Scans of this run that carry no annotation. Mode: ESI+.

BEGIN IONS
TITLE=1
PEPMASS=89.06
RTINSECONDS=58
87.005 100
86.004 8
77.999 22
76.999 3
END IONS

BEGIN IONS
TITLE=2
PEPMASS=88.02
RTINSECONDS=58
88.022 11
86.004 100
85.007 3
79.022 6
77.989 7
76.999 44
END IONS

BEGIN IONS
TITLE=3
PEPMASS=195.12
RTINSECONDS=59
195.121 17
177.162 5
177.090 6
170.973 6
167.071 5
163.076 26
163.040 6
141.970 5
133.086 27
124.152 4
109.959 11
101.098 5
95.086 4
89.060 100
END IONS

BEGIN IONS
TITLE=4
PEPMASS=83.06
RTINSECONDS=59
83.061 100
80.035 42
79.049 9
END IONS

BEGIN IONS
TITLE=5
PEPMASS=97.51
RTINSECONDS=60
95.009 26
90.948 4
86.004 100
79.055 2
79.022 8
76.999 45
END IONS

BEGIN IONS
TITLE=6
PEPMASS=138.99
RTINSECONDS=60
128.987 3
121.029 15
116.972 5
116.006 2
115.970 100
114.971 4
97.960 10
93.070 3
83.050 3
79.949 24
79.022 4
END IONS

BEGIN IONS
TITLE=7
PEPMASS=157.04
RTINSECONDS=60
151.961 4
144.966 7
139.112 4
133.950 12
126.956 22
105.955 3
97.102 3
86.974 4
83.086 4
79.022 100
END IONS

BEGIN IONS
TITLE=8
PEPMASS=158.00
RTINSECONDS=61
158.003 6
125.003 100
111.969 2
106.992 78
102.092 3
97.008 24
78.998 9
END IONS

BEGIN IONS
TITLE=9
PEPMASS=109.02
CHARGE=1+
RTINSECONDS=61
95.009 26
91.055 4
90.028 2
86.004 100
82.074 4
81.070 24
81.034 12
80.946 3
79.055 2
79.022 5
76.999 39
END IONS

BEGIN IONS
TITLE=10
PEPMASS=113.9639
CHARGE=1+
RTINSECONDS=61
113.964 51
108.958 7
96.081 3
91.058 10
90.948 100
79.055 5
END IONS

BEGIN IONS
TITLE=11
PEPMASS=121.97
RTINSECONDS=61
116.966 100
98.956 20
80.946 72
END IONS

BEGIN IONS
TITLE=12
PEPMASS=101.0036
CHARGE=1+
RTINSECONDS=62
101.004 22
98.008 12
96.007 3
91.017 3
90.001 4
89.002 18
87.002 15
86.004 9
83.050 100
82.012 25
77.997 2
76.999 3
END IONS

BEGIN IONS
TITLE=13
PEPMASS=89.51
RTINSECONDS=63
87.005 100
77.999 21
END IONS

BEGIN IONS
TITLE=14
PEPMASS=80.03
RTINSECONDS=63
77.997 10
77.989 32
76.999 100
END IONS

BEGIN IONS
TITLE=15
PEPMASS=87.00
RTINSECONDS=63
85.007 100
80.963 65
77.999 66
END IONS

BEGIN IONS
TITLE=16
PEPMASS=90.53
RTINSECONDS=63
88.024 41
88.005 97
87.004 6
85.019 3
83.011 4
79.018 100
END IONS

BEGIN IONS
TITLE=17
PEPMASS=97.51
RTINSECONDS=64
95.009 21
90.948 8
86.004 100
79.950 3
79.055 2
79.022 8
76.999 44
END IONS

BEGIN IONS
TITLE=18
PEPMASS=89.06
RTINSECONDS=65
87.005 100
86.004 5
77.999 22
76.999 3
END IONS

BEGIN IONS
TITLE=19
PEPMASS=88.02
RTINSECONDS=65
88.022 4
86.004 100
79.022 9
77.989 7
76.999 42
END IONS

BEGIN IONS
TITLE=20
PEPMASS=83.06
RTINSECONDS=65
83.061 100
80.035 61
END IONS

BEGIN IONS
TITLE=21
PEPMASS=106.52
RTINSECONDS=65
97.008 3
95.050 8
95.009 9
91.055 5
86.004 29
79.055 100
76.999 11
END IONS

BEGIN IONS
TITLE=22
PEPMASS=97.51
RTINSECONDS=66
95.009 25
90.948 8
86.004 100
79.949 5
79.055 2
79.022 6
76.999 38
END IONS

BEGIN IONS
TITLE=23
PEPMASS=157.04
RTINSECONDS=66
151.960 5
144.966 9
139.112 5
133.950 19
126.955 29
105.955 6
97.102 5
97.065 5
88.953 5
83.086 6
83.050 2
79.022 100
END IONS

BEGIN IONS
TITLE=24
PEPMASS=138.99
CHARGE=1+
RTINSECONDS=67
121.101 2
121.029 11
116.973 4
115.970 100
114.971 3
97.960 11
93.070 2
83.050 2
79.949 22
79.022 3
END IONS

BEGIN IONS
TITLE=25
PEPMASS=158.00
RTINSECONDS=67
158.002 5
125.003 100
106.992 84
102.091 4
97.008 24
78.998 10
END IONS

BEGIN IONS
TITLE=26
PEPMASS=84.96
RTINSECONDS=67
85.076 1
85.065 10
85.029 20
84.960 100
END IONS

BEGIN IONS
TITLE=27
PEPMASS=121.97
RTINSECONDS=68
116.966 100
98.956 20
80.946 69
END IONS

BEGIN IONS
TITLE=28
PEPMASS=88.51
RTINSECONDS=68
86.004 100
79.022 9
77.989 3
76.999 48
END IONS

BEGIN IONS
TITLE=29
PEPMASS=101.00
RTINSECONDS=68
101.004 21
98.008 11
91.017 3
90.001 3
89.003 15
87.002 10
86.004 3
83.086 3
83.050 100
82.943 4
82.012 23
78.881 2
77.997 4
END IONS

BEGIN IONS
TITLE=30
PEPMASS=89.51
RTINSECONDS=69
87.506 2
87.005 100
77.999 23
75.497 5
END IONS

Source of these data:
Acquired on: Q Exactive
Dose: 10 nM
Method: Q Exactive
Material: mixture of 137 standard compounds
Run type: standard
Study: 137 Standarts QE No Background
Keywords: Calibration Curve, 137 Standards
